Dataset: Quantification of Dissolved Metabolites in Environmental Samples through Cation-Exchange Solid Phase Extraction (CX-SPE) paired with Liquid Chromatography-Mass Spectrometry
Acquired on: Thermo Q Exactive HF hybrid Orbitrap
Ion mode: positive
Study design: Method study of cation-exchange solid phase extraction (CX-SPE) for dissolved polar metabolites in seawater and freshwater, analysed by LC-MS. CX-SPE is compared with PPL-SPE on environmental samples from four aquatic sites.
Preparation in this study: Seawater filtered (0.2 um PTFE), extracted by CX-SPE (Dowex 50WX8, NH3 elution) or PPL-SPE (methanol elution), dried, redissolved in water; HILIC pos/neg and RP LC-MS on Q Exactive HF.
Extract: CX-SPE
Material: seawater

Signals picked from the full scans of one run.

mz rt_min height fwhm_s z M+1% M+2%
126.895 8.42 5.9e4 9 - - -
141.066 8.42 4.9e4 14 - - -
257.153 8.42 4.8e4 7 - - -
439.891 8.42 1.9e4 5 - - -
113.046 8.42 1.9e4 8 - - -
452.321 8.42 1.8e4 4 - - -
250.941 8.42 1.8e4 8 - - -
97.065 8.42 1.7e4 33 - - -
758.161 8.44 2.3e4 7 - - -
245.113 8.44 2.1e4 11 - - -
233.915 8.44 1.8e4 29 - - -
175.098 8.44 1.7e4 7 - - -
497.118 8.45 4.4e4 11 - - -
140.034 8.45 3.1e4 16 - - -
158.096 8.45 1.8e4 17 - - -
76.076 8.45 1.4e4 7 - - -
136.022 8.47 6.6e4 5 - - -
178.108 8.47 3.4e4 29 - - -
269.035 8.47 1.8e4 14 - - -
189.074 8.47 1.7e4 15 - - -
314.179 8.47 1.5e4 8 - - -
100.051 8.47 1.4e4 13 - - -
102.055 8.49 2.2e4 37 - - -
298.176 8.49 2.1e4 35 - - -
229.199 8.49 1.7e4 15 - - -
265.118 8.49 1.3e4 9 - - -
106.053 8.50 6.7e4 20 - - -
448.164 8.50 3.0e4 20 - - -
131.045 8.50 1.7e4 8 - - -
244.264 8.50 1.4e4 8 - - -
143.082 8.52 6.9e4 18 - - -
406.203 8.52 3.4e4 134 - - -
120.056 8.52 3.4e4 23 - - -
580.688 8.52 1.9e4 19 - - -
108.056 8.52 1.8e4 13 - - -
100.040 8.52 1.8e4 6 - - -
98.097 8.52 1.8e4 22 - - -
106.066 8.52 1.7e4 11 - - -
316.188 8.52 1.5e4 8 - - -
125.130 8.53 7.7e4 11 - - -
96.056 8.53 6.5e4 9 - - -
112.062 8.53 5.3e4 15 - - -
117.066 8.53 5.0e4 18 - - -
79.125 8.53 4.0e4 12 - - -
358.162 8.53 2.7e4 85 - - -
108.081 8.53 1.9e4 17 - - -
131.163 8.53 1.4e4 7 - - -
126.078 8.55 2.8e4 78 - - -
463.136 8.55 1.9e4 15 - - -
150.113 8.55 1.7e4 8 - - -
153.102 8.55 1.6e4 13 - - -
388.254 8.55 1.5e4 15 - - -
469.704 8.55 1.4e4 11 - - -
474.646 8.56 2.9e4 21 - - -
185.092 8.56 2.8e4 22 - - -
314.018 8.56 2.4e4 23 - - -
220.133 8.56 1.5e4 20 - - -
180.984 8.58 5.7e4 7 - - -
340.620 8.58 2.9e4 32 - - -
579.688 8.58 2.5e4 23 - - -
122.060 8.58 2.0e4 56 - - -
369.599 8.58 1.9e4 12 - - -
97.051 8.58 1.7e4 10 - - -
512.504 8.58 1.5e4 7 - - -
175.098 8.60 1.5e4 7 - - -
474.145 8.61 6.8e4 23 - - -
504.124 8.61 3.5e4 23 - - -
135.044 8.61 2.4e4 17 - - -
462.143 8.61 2.1e4 15 - - -
137.071 8.61 1.7e4 17 - - -
304.176 8.61 1.5e4 5 - - -
175.108 8.61 1.5e4 21 - - -
162.113 8.63 6.4e4 15 - - -
467.147 8.63 5.6e4 27 - - -
237.076 8.63 2.6e4 92 - - -
561.082 8.63 2.3e4 11 - - -
136.076 8.63 2.2e4 27 - - -
154.097 8.63 2.2e4 44 - - -
167.093 8.63 2.1e4 14 - - -
117.103 8.63 2.1e4 14 - - -
427.155 8.63 2.0e4 15 - - -
313.996 8.63 1.8e4 9 - - -
616.265 8.63 1.7e4 17 - - -
422.203 8.63 1.7e4 7 - - -
233.112 8.63 1.6e4 8 - - -
172.110 8.63 1.4e4 7 - - -
369.101 8.64 3.2e4 5 - - -
185.165 8.64 1.9e4 27 - - -
439.211 8.66 4.5e4 199 - - -
154.050 8.66 3.8e4 22 - - -
205.118 8.66 2.1e4 10 - - -
272.152 8.66 1.6e4 13 - - -
289.176 8.66 1.6e4 8 - - -
113.046 8.66 1.4e4 12 - - -
456.156 8.67 2.3e4 22 - - -
318.301 8.67 1.8e4 7 - - -
250.941 8.67 1.7e4 10 - - -
170.027 8.69 2.0e4 7 - - -
140.071 8.69 1.8e4 16 - - -
394.189 8.69 1.5e4 5 - - -
170.093 8.69 1.4e4 8 - - -
105.045 8.71 8.8e4 10 - - -
136.021 8.71 5.2e4 6 - - -
127.050 8.71 4.5e4 18 - - -
236.149 8.71 3.6e4 20 - - -
379.172 8.71 2.7e4 55 - - -
164.092 8.71 2.1e4 5 - - -
319.055 8.71 2.0e4 24 - - -
430.022 8.71 1.9e4 13 - - -
434.039 8.71 1.6e4 8 - - -
193.010 8.72 7.2e4 10 - - -
174.039 8.72 5.4e4 11 - - -
475.143 8.72 5.0e4 20 - - -
148.097 8.72 4.5e4 38 - - -
218.062 8.72 3.2e4 10 - - -
252.025 8.72 2.5e4 25 - - -
239.149 8.72 2.4e4 54 - - -
532.721 8.72 2.1e4 10 - - -
226.108 8.72 2.1e4 25 - - -
243.134 8.72 2.0e4 29 - - -
149.060 8.72 1.7e4 11 - - -
388.124 8.74 4.7e4 10 - - -
113.034 8.74 3.1e4 5 - - -
245.150 8.74 2.1e4 14 - - -
298.176 8.74 1.8e4 16 - - -
379.592 8.74 1.8e4 21 - - -
224.092 8.74 1.7e4 10 - - -
138.028 8.74 1.6e4 9 - - -
226.211 8.74 1.5e4 10 - - -
91.042 8.75 2.3e4 23 - - -
256.118 8.75 2.1e4 8 - - -
229.199 8.75 2.1e4 18 - - -
217.089 8.75 1.9e4 44 - - -
170.097 8.75 1.6e4 9 - - -
173.071 8.77 2.5e4 16 - - -
313.996 8.77 2.0e4 33 - - -
396.169 8.77 1.8e4 10 - - -
156.051 8.77 1.8e4 9 - - -
256.264 8.77 1.5e4 7 - - -
256.059 8.78 6.4e4 123 - - -
195.000 8.78 5.6e4 8 - - -
106.053 8.78 4.8e4 6 - - -
154.057 8.78 2.9e4 8 - - -
200.112 8.78 2.3e4 13 - - -
245.113 8.78 2.1e4 9 - - -
100.087 8.78 2.1e4 40 - - -
540.535 8.78 1.8e4 8 - - -
351.991 8.78 1.5e4 8 - - -
317.171 8.80 2.6e4 119 - - -
68.050 8.80 2.2e4 30 - - -
462.143 8.80 2.0e4 4 - - -
123.028 8.81 8.2e4 11 - - -
136.022 8.81 6.0e4 15 - - -
150.112 8.81 2.1e4 15 - - -
138.969 8.83 2.9e4 56 - - -
165.058 8.83 2.6e4 15 - - -
133.064 8.83 2.3e4 14 - - -
349.994 8.83 2.3e4 24 - - -
107.071 8.83 2.2e4 20 - - -
278.903 8.85 2.6e4 30 - - -
131.163 8.85 2.2e4 77 - - -
168.065 8.85 2.0e4 30 - - -
232.137 8.85 2.0e4 15 - - -
96.058 8.85 1.7e4 25 - - -
106.053 8.86 5.3e4 7 - - -
173.092 8.86 2.7e4 28 - - -
420.610 8.86 2.2e4 14 - - -
210.113 8.86 2.2e4 75 - - -
98.060 8.86 1.8e4 22 - - -
170.092 8.86 1.6e4 6 - - -
180.102 8.88 5.9e4 16 - - -
453.012 8.88 3.0e4 16 - - -
334.172 8.88 2.7e4 7 - - -
162.103 8.88 2.5e4 28 - - -
369.101 8.88 2.3e4 10 - - -
135.017 8.88 2.3e4 6 - - -
189.114 8.88 2.1e4 28 - - -
85.040 8.88 1.6e4 5 - - -
166.086 8.89 3.3e4 23 - - -
93.034 8.89 2.2e4 52 - - -
244.118 8.89 2.1e4 64 - - -
158.118 8.89 2.1e4 61 - - -
272.152 8.89 1.4e4 10 - - -
382.201 8.91 2.1e4 12 - - -
88.022 8.91 2.0e4 12 - - -
169.097 8.91 1.8e4 17 - - -
137.107 8.91 1.8e4 24 - - -
500.597 8.92 4.5e4 9 2 47 -
581.085 8.92 3.5e4 7 - - -
96.081 8.92 2.6e4 6 - - -
182.081 8.92 2.3e4 38 - - -
134.071 8.92 1.9e4 31 - - -
105.045 8.94 8.8e4 30 - - -
179.035 8.94 8.6e4 107 - - -
343.296 8.94 8.0e4 4 - - -
420.107 8.94 7.2e4 13 - - -
556.029 8.94 7.1e4 8 - - -
525.653 8.94 7.0e4 12 2 35 -
336.326 8.94 6.8e4 5 - - -
373.071 8.94 4.6e4 9 - - -
407.050 8.94 4.6e4 6 - - -
275.277 8.94 3.5e4 65 - - -
163.075 8.94 3.5e4 19 - - -
186.222 8.94 3.3e4 35 - - -
302.305 8.94 3.2e4 67 - - -
631.197 8.94 2.8e4 11 - - -
140.057 8.94 2.5e4 30 - - -
315.301 8.94 2.4e4 14 - - -
224.992 8.94 2.3e4 7 - - -
224.100 8.94 2.2e4 48 - - -
217.107 8.94 2.1e4 30 - - -
193.002 8.94 2.1e4 28 - - -
397.398 8.94 2.0e4 5 - - -
717.004 8.94 2.0e4 6 - - -
157.170 8.94 1.9e4 19 - - -
226.108 8.94 1.9e4 7 - - -
438.179 8.94 1.6e4 15 - - -
220.133 8.94 1.6e4 7 - - -
257.153 8.95 5.2e4 10 - - -
315.158 8.95 4.9e4 11 - - -
767.116 8.95 4.7e4 8 - - -
584.159 8.95 4.5e4 10 - - -
344.941 8.95 3.3e4 8 - - -
205.947 8.95 3.3e4 11 - - -
161.983 8.95 2.6e4 8 - - -
534.047 8.95 2.5e4 6 - - -
411.027 8.95 2.1e4 7 - - -
290.073 8.95 2.1e4 13 - - -
89.108 8.95 2.0e4 51 - - -
128.071 8.95 1.9e4 17 - - -
243.134 8.95 1.7e4 25 - - -
132.066 8.95 1.7e4 5 - - -
167.093 8.95 1.7e4 17 - - -
195.113 8.95 1.7e4 19 - - -
159.031 8.95 1.6e4 7 - - -
121.076 8.95 1.4e4 8 - - -
184.170 8.97 2.5e4 123 - - -
284.161 8.97 2.2e4 65 - - -
529.576 8.97 2.0e4 7 - - -
185.961 8.97 1.9e4 6 - - -
137.071 8.97 1.8e4 43 - - -
77.039 8.97 1.5e4 15 - - -
449.088 8.99 3.2e4 9 - - -
245.113 8.99 2.1e4 8 - - -
496.220 8.99 1.9e4 14 - - -
120.081 8.99 1.6e4 26 - - -
185.165 8.99 1.5e4 7 - - -
105.074 9.00 5.9e4 70 - - -
98.985 9.00 2.3e4 91 - - -
211.868 9.00 1.3e4 8 - - -
136.021 9.02 4.9e4 4 - - -
146.081 9.02 3.1e4 11 - - -
554.632 9.02 2.9e4 6 - - -
68.050 9.02 1.9e4 19 - - -
462.143 9.02 1.8e4 16 - - -
111.081 9.02 1.8e4 8 - - -
232.155 9.02 1.7e4 8 - - -
91.042 9.02 1.7e4 31 - - -
170.093 9.02 1.6e4 15 - - -
312.144 9.02 1.5e4 12 - - -
227.234 9.03 2.1e4 14 - - -
189.020 9.03 2.0e4 12 - - -
185.129 9.03 1.6e4 9 - - -
98.097 9.03 1.5e4 17 - - -
106.053 9.05 5.2e4 11 - - -
140.034 9.05 2.9e4 21 - - -
314.018 9.05 2.6e4 18 - - -
278.903 9.05 2.3e4 14 - - -
657.255 9.05 1.8e4 7 - - -
150.112 9.05 1.7e4 12 - - -
161.092 9.05 1.4e4 10 - - -
184.108 9.06 2.2e4 22 - - -
218.936 9.06 1.8e4 15 - - -
97.065 9.06 1.8e4 41 - - -
252.025 9.06 1.7e4 11 - - -
128.071 9.06 1.5e4 8 - - -
434.039 9.06 1.4e4 8 - - -
67.030 9.06 1.3e4 7 - - -
181.033 9.08 4.6e4 79 - - -
153.102 9.08 1.6e4 17 - - -
316.188 9.10 1.7e4 10 - - -
144.927 9.11 3.0e4 18 - - -
331.201 9.13 1.6e4 10 - - -
255.021 9.14 2.4e4 22 - - -
180.113 9.14 1.7e4 8 - - -
229.199 9.14 1.3e4 6 - - -
475.143 9.16 4.3e4 9 - - -
229.082 9.16 2.6e4 11 - - -
275.104 9.16 2.3e4 46 - - -
164.107 9.16 2.3e4 10 - - -
379.592 9.16 2.3e4 5 - - -
261.121 9.16 2.2e4 24 - - -
289.176 9.16 2.0e4 32 - - -
208.170 9.16 1.7e4 10 - - -
463.136 9.16 1.7e4 12 - - -
335.158 9.16 1.7e4 6 - - -
237.011 9.16 1.6e4 11 - - -
153.074 9.16 1.5e4 26 - - -
139.098 9.16 1.5e4 10 - - -
474.145 9.17 6.9e4 13 - - -
464.993 9.17 3.2e4 50 - - -
313.143 9.17 2.5e4 135 - - -
162.113 9.17 1.8e4 15 - - -
148.112 9.17 1.7e4 14 - - -
115.123 9.17 1.6e4 7 - - -
352.047 9.19 3.0e4 19 - - -
503.625 9.19 2.3e4 18 - - -
157.134 9.19 1.8e4 18 - - -
120.056 9.19 1.8e4 41 - - -
101.108 9.19 1.3e4 9 - - -
521.217 9.21 3.5e4 97 - - -
227.230 9.21 2.2e4 21 - - -
175.108 9.21 2.0e4 42 - - -
98.060 9.21 1.7e4 5 - - -
161.096 9.21 1.5e4 6 - - -
167.107 9.21 1.4e4 9 - - -
561.082 9.22 6.8e4 18 - - -
112.040 9.22 4.5e4 10 - - -
426.559 9.22 4.3e4 14 - - -
532.103 9.22 2.6e4 16 - - -
232.137 9.22 1.8e4 11 - - -
590.062 9.22 1.7e4 8 - - -
411.261 9.22 1.5e4 9 - - -
175.098 9.22 1.5e4 5 - - -
245.113 9.22 1.4e4 8 - - -
136.021 9.24 5.7e4 14 - - -
369.102 9.24 3.3e4 14 - - -
113.046 9.24 2.2e4 40 - - -
170.118 9.24 2.1e4 15 - - -
185.165 9.24 2.0e4 11 - - -
154.097 9.24 1.7e4 19 - - -
269.035 9.24 1.7e4 10 - - -
257.165 9.24 1.6e4 9 - - -
288.144 9.24 1.4e4 8 - - -
534.100 9.25 2.2e4 11 - - -
428.556 9.25 1.7e4 7 - - -
397.580 9.27 4.9e4 15 - - -
398.578 9.27 4.4e4 16 - - -
308.010 9.27 2.6e4 18 - - -
229.199 9.27 2.1e4 10 - - -
76.076 9.27 1.8e4 32 - - -
563.079 9.28 7.0e4 16 - - -
621.038 9.28 4.3e4 15 - - -
533.102 9.28 3.6e4 19 - - -
525.867 9.28 2.5e4 9 - - -
579.688 9.28 2.3e4 49 - - -
515.493 9.28 2.1e4 10 - - -
198.862 9.28 1.5e4 7 - - -
196.865 9.28 1.4e4 8 - - -
117.103 9.30 2.2e4 69 - - -
196.097 9.30 2.1e4 7 - - -
78.046 9.30 2.0e4 6 - - -
227.139 9.30 2.0e4 11 - - -
592.058 9.30 1.9e4 10 - - -
514.496 9.30 1.5e4 8 - - -
257.151 9.32 6.3e4 128 - - -
409.950 9.32 5.4e4 13 - - -
427.557 9.32 4.1e4 14 - - -
431.148 9.32 3.6e4 10 - - -
102.055 9.32 3.3e4 25 - - -
138.907 9.32 2.1e4 11 - - -
154.087 9.32 2.0e4 12 - - -
469.905 9.32 1.5e4 8 - - -
200.103 9.32 1.4e4 6 - - -
256.264 9.32 1.4e4 8 - - -
368.601 9.33 5.8e4 17 - - -
373.095 9.33 4.4e4 9 - - -
619.041 9.33 3.4e4 14 1 51 -
485.516 9.33 3.3e4 11 - - -
369.599 9.33 3.3e4 14 - - -
166.053 9.33 3.0e4 14 - - -
178.058 9.33 2.7e4 233 - - -
75.097 9.33 2.7e4 9 - - -
333.196 9.33 2.6e4 7 - - -
457.536 9.33 2.2e4 9 - - -
131.126 9.33 2.1e4 13 - - -
380.160 9.33 2.0e4 11 - - -
220.133 9.33 2.0e4 14 - - -
156.102 9.33 1.8e4 12 - - -
304.176 9.33 1.7e4 9 - - -
403.234 9.33 1.5e4 8 - - -
168.065 9.33 1.4e4 9 - - -
505.120 9.35 6.9e4 24 - - -
467.909 9.35 3.3e4 12 - - -
96.922 9.35 2.9e4 12 - - -
84.081 9.35 2.3e4 83 - - -
407.050 9.35 2.2e4 60 - - -
188.092 9.35 2.0e4 16 - - -
213.036 9.35 1.9e4 25 - - -
89.035 9.35 1.8e4 11 - - -
179.118 9.35 1.4e4 8 - - -
164.107 9.35 1.4e4 7 - - -
407.953 9.36 5.6e4 14 - - -
456.537 9.36 3.6e4 11 - - -
133.061 9.36 2.8e4 18 - - -
465.912 9.36 2.3e4 12 - - -
124.112 9.36 2.3e4 8 - - -
120.096 9.36 2.3e4 10 - - -
168.113 9.36 1.9e4 14 - - -
424.123 9.36 1.8e4 9 - - -
